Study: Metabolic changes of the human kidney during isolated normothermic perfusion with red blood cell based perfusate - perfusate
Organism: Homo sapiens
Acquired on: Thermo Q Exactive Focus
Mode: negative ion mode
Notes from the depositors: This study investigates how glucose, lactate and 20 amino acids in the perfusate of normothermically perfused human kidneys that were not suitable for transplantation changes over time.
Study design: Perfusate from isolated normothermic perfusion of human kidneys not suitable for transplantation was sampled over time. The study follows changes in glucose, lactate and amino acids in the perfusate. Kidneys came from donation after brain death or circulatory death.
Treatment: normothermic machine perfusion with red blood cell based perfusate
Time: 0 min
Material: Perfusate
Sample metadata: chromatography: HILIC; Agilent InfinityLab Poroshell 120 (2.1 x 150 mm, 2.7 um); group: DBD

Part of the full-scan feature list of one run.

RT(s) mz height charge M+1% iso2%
93 149.000 5.1e4 - - -
93 76.970 5.1e4 - - -
93 114.019 4.4e4 - - -
93 110.976 3.8e4 - - -
93 142.209 3.7e4 - - -
93 124.040 3.7e4 - - -
93 305.197 3.1e4 - - -
93 577.135 2.9e4 - - -
93 234.976 2.6e5 - - -
93 157.872 1.7e5 - - -
93 430.193 1.5e5 1 26 -
93 309.204 1.0e5 - - -
93 162.982 5.9e4 - - -
93 243.035 5.4e4 - - -
93 235.953 5.3e4 - - -
93 164.056 5.2e4 - - -
93 173.957 4.5e4 - - -
93 149.944 4.2e4 - - -
93 272.062 3.9e4 - - -
93 153.103 3.7e4 - - -
93 186.973 3.7e4 - - -
93 185.996 3.5e4 - - -
93 615.173 3.2e4 - - -
93 303.039 3.0e4 - - -
93 330.236 3.0e4 - - -
93 204.132 1.7e5 - - -
93 370.060 1.3e5 - - -
93 236.971 1.0e5 - - -
93 227.041 9.0e4 - - -
93 183.015 8.2e4 - - -
93 91.022 7.9e4 - - -
93 239.032 7.0e4 - - -
93 123.012 6.1e4 - - -
93 242.007 5.1e4 - - -
93 306.013 4.8e4 - - -
93 133.087 4.6e4 - - -
93 194.082 4.1e4 - - -
93 157.005 3.8e4 - - -
93 404.014 3.3e4 - - -
93 244.961 3.1e4 - - -
